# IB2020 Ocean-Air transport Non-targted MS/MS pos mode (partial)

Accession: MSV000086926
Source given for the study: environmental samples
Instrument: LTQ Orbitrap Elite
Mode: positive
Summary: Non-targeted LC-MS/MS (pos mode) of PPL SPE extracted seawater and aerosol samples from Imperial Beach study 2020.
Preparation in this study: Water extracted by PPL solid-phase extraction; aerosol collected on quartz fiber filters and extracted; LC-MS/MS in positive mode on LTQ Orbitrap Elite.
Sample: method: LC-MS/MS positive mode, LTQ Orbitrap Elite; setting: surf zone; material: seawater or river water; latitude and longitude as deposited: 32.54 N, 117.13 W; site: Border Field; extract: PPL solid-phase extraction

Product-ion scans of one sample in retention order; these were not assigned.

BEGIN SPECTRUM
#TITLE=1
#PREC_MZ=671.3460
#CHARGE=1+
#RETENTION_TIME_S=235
M/Z	rel_int
525.287	12
526.290	3
527.290	1
671.344	100
END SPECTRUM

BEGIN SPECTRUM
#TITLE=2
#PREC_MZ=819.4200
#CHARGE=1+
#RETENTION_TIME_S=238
M/Z	rel_int
657.368	2
819.417	100
END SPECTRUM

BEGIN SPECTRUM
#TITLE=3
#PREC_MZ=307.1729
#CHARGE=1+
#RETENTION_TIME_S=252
M/Z	rel_int
185.136	100
186.139	8
307.173	70
END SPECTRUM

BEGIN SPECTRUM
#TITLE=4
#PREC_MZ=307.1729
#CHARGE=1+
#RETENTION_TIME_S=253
M/Z	rel_int
185.136	100
186.139	8
307.172	79
END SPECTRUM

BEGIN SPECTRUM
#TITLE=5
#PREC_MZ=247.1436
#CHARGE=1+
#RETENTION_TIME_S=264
M/Z	rel_int
173.095	4
187.074	4
187.111	5
188.106	3
201.090	5
201.126	5
202.087	3
202.122	65
204.138	3
212.106	6
215.081	3
219.098	3
227.050	3
229.096	3
229.132	5
230.117	34
241.065	3
247.147	100
END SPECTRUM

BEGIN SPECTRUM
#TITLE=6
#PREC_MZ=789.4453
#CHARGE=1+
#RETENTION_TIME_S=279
M/Z	rel_int
789.442	100
789.623	3
END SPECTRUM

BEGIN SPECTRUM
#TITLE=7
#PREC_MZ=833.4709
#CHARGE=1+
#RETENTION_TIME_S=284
M/Z	rel_int
833.468	100
833.601	4
833.665	4
END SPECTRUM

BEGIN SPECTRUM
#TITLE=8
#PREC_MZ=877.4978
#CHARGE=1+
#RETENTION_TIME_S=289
M/Z	rel_int
877.496	100
877.707	4
END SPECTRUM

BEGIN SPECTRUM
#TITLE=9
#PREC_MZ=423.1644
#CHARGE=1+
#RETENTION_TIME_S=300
M/Z	rel_int
189.090	7
285.111	8
299.126	9
303.122	7
313.142	8
317.136	10
327.121	8
341.136	8
345.131	14
359.148	16
361.162	9
363.144	12
377.162	14
387.142	14
387.266	9
391.140	7
405.153	18
423.160	100
END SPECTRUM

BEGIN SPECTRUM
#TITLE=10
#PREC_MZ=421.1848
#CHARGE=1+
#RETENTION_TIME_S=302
M/Z	rel_int
311.163	41
325.143	41
329.173	42
339.158	63
343.118	69
343.146	62
357.132	48
357.170	100
359.146	49
361.125	50
361.169	42
375.141	73
375.190	51
377.155	48
385.166	63
389.117	44
403.129	73
403.181	98
END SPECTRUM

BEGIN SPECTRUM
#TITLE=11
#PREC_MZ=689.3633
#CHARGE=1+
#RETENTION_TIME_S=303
M/Z	rel_int
89.059	1
190.122	26
191.126	2
220.132	11
221.136	2
248.127	21
249.131	3
307.165	2
615.361	18
616.364	7
689.362	100
END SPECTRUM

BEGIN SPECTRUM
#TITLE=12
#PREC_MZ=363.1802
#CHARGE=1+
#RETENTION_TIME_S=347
M/Z	rel_int
181.142	22
229.120	28
243.137	26
257.116	31
257.153	46
271.132	36
271.169	27
285.113	30
285.147	46
299.128	36
299.163	71
303.123	31
303.159	43
317.138	41
317.174	82
327.158	61
345.133	50
345.169	100
END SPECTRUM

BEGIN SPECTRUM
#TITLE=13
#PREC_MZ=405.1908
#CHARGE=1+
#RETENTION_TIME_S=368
M/Z	rel_int
281.152	7
295.168	7
299.164	8
323.163	6
327.157	7
331.154	6
341.137	6
341.172	14
345.138	7
345.170	9
359.146	10
359.183	15
361.162	13
369.166	8
373.163	6
387.139	8
387.178	20
405.193	100
END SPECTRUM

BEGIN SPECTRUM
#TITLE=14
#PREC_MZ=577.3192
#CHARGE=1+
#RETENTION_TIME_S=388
M/Z	rel_int
83.049	5
89.012	4
133.086	5
159.117	5
161.096	10
163.075	5
163.111	4
187.075	5
215.106	6
261.070	5
271.132	6
326.995	4
387.230	4
541.196	4
541.284	7
559.206	10
573.201	4
577.311	100
END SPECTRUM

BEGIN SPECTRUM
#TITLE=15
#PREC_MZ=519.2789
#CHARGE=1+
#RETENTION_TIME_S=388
M/Z	rel_int
97.064	2
107.086	2
119.085	2
123.081	2
127.039	4
145.049	3
147.080	2
151.075	2
161.096	2
163.112	2
175.075	2
193.086	2
243.102	3
271.132	2
475.192	2
483.197	2
501.209	3
519.279	100
END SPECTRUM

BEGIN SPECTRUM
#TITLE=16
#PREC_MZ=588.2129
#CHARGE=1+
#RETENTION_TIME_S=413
M/Z	rel_int
136.112	32
184.073	3
196.133	100
588.211	4
END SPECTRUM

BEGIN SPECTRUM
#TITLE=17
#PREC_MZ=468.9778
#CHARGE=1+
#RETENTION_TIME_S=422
M/Z	rel_int
169.013	6
174.067	12
175.075	5
186.016	2
300.972	1
324.062	1
326.951	1
342.073	1
468.977	100
END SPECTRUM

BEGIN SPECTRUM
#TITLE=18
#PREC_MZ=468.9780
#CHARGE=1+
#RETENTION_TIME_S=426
M/Z	rel_int
169.013	5
174.067	11
175.075	5
186.016	2
300.971	1
324.062	1
326.950	1
342.072	1
468.977	100
END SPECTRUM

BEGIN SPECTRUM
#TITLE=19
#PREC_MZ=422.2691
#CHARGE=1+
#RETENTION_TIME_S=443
M/Z	rel_int
276.118	1
278.115	1
286.026	20
318.052	11
346.082	1
354.243	1
362.154	2
376.057	2
404.141	1
422.269	100
END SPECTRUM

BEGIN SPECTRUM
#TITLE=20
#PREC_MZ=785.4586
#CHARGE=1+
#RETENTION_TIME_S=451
M/Z	rel_int
82.914	7
137.888	7
153.053	9
181.918	7
236.148	24
237.131	7
237.152	14
240.223	14
260.012	7
271.978	7
284.753	11
511.339	23
514.522	7
529.349	23
707.424	8
725.424	14
767.424	17
785.462	100
END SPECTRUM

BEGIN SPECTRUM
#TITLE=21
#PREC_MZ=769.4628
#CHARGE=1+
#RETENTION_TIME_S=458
M/Z	rel_int
60.943	6
156.930	6
159.083	6
166.048	7
166.109	6
177.986	6
240.741	7
246.191	7
265.732	6
351.139	6
408.357	6
546.728	7
709.431	14
710.438	10
720.768	6
752.445	7
769.460	100
END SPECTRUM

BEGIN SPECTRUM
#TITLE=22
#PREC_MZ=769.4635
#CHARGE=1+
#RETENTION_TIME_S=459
M/Z	rel_int
104.106	2
184.073	3
673.408	2
691.427	9
692.420	3
709.439	45
710.442	21
751.455	5
752.444	3
769.461	100
END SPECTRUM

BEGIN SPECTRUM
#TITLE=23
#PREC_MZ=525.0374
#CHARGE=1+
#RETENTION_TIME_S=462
M/Z	rel_int
121.100	2
121.854	2
125.094	2
133.100	3
135.042	2
149.095	3
171.117	2
175.147	3
177.091	2
189.088	2
225.185	5
293.865	2
295.132	2
312.131	2
327.160	2
457.669	2
463.234	2
525.037	100
END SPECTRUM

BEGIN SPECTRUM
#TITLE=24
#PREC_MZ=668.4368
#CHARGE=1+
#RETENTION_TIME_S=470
M/Z	rel_int
156.101	2
238.181	3
312.218	2
444.346	2
500.372	5
518.382	21
519.388	3
536.393	59
537.396	6
650.421	2
668.435	100
END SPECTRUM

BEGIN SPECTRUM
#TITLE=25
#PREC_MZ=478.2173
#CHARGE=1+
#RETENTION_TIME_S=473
M/Z	rel_int
112.112	100
238.216	9
332.294	5
350.304	49
478.216	13
END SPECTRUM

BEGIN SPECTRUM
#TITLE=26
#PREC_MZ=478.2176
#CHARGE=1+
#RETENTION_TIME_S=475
M/Z	rel_int
112.112	100
238.216	8
332.293	5
350.304	47
478.216	15
END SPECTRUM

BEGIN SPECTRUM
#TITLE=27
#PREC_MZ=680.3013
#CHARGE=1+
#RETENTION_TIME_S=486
M/Z	rel_int
156.101	33
208.169	12
282.205	90
283.209	15
310.200	33
322.237	32
438.112	71
439.115	12
442.330	11
460.341	20
478.351	17
516.366	61
517.369	22
534.377	100
535.380	35
552.388	74
553.391	25
680.295	28
END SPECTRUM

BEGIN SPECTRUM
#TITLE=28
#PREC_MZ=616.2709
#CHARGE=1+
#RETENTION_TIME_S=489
M/Z	rel_int
144.102	3
236.149	26
470.346	30
488.357	100
END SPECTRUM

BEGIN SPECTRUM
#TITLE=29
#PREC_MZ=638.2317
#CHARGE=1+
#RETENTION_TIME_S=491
M/Z	rel_int
86.097	4
104.107	33
184.073	100
321.243	5
339.047	4
492.308	4
510.359	30
540.307	7
END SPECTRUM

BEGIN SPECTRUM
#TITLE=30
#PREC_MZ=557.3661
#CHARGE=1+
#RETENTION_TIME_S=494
M/Z	rel_int
89.059	2
133.086	2
171.138	29
557.365	100
END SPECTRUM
